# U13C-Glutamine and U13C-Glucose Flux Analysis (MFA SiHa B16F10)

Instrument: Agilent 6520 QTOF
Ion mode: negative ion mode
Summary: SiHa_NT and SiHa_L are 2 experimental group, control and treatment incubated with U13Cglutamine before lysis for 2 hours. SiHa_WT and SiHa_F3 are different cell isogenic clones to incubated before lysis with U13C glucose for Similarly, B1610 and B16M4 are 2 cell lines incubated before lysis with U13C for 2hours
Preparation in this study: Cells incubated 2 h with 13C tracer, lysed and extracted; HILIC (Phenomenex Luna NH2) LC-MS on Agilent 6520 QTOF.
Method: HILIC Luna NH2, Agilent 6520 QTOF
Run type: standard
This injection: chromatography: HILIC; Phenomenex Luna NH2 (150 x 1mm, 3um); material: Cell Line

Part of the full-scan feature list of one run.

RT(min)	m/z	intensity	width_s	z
28.05	306.144	7.3e2	12	-
28.06	433.137	1.5e3	22	-
28.06	291.103	9.4e2	11	-
28.06	553.201	9.1e2	5	-
28.06	420.233	8.1e2	8	-
28.06	234.074	7.5e2	6	-
28.06	295.890	7.3e2	26	-
28.08	297.154	7.9e2	15	-
28.10	205.160	1.3e3	17	-
28.10	287.911	1.2e3	81	-
28.10	434.283	8.3e2	6	-
28.10	380.901	7.4e2	42	-
28.11	457.290	9.0e2	30	-
28.11	673.373	8.1e2	12	-
28.13	516.153	1.1e3	26	-
28.13	330.991	1.1e3	49	-
28.13	713.187	9.8e2	33	-
28.13	638.211	8.0e2	21	-
28.13	393.155	7.3e2	37	-
28.15	407.259	1.2e3	8	-
28.15	390.309	1.2e3	10	-
28.15	236.172	8.7e2	24	-
28.15	275.879	8.1e2	18	-
28.16	264.007	1.7e3	102	-
28.16	289.056	1.6e3	7	-
28.16	304.170	1.2e3	39	-
28.18	440.115	1.3e3	127	-
28.18	263.102	1.1e3	16	-
28.18	319.145	7.9e2	11	-
28.18	209.935	7.6e2	20	-
28.18	691.976	7.4e2	70	-
28.20	265.005	1.2e3	17	-
28.20	458.828	1.0e3	44	-
28.23	354.853	1.2e3	37	-
28.23	514.946	1.2e3	47	1
28.23	330.987	1.0e3	17	-
28.25	418.251	1.1e3	26	-
28.25	430.974	8.1e2	31	-
28.25	463.145	7.2e2	23	-
28.26	233.047	1.4e3	17	-
28.26	287.914	9.8e2	18	-
28.26	463.277	8.5e2	14	-
28.26	217.102	7.8e2	43	-
28.28	325.023	1.1e3	22	-
28.28	494.961	9.4e2	33	-
28.28	434.287	8.6e2	17	-
28.28	415.248	8.3e2	22	-
28.28	437.968	7.3e2	20	-
28.30	552.817	1.5e3	113	-
28.30	268.156	1.2e3	6	-
28.30	489.298	9.7e2	17	-
28.30	460.290	7.2e2	19	-
28.30	276.879	7.2e2	22	-
28.31	195.033	1.6e3	149	-
28.31	259.921	8.8e2	24	-
28.33	517.102	1.7e3	8	-
28.33	279.160	1.1e3	16	-
28.33	313.246	8.6e2	21	-
28.35	410.246	1.4e3	23	-
28.35	719.187	1.0e3	47	-
28.35	737.179	9.4e2	35	-
28.36	594.776	1.2e3	72	-
28.36	138.936	1.0e3	40	-
28.38	541.161	9.8e2	17	1
28.38	306.079	9.4e2	9	-
28.38	377.189	7.4e2	25	-
28.40	467.141	8.8e2	16	-
28.40	581.357	7.3e2	13	-
28.41	446.257	7.8e2	21	-
28.43	157.123	1.5e3	102	-
28.43	490.801	1.3e3	84	-
28.45	176.924	9.1e2	9	-
28.45	413.874	8.7e2	15	-
28.45	607.385	7.7e2	12	-
28.46	578.817	9.2e2	31	-
28.46	254.906	8.1e2	54	-
28.50	173.077	1.3e3	138	-
28.50	475.297	1.1e3	91	-
28.50	236.177	7.9e2	13	-
28.51	434.970	1.0e3	48	-
28.51	259.919	8.6e2	21	-
28.51	416.874	7.7e2	25	-
28.55	150.932	1.2e3	11	-
28.55	171.139	1.1e3	53	-
28.55	265.295	1.0e3	7	-
28.55	500.843	7.3e2	22	-
28.56	407.265	1.6e3	18	-
28.58	368.246	1.2e3	13	-
28.58	330.292	1.1e3	13	-
28.58	209.067	1.1e3	61	-
28.58	463.284	8.8e2	19	-
28.58	463.142	7.8e2	17	-
28.60	444.969	9.1e2	47	-
28.60	578.811	8.1e2	8	-
28.60	438.969	8.0e2	12	-
28.60	411.243	7.6e2	20	-
28.61	494.958	9.4e2	32	-
28.63	196.906	1.4e3	20	-
28.63	445.227	1.2e3	7	-
28.63	330.288	1.0e3	8	-
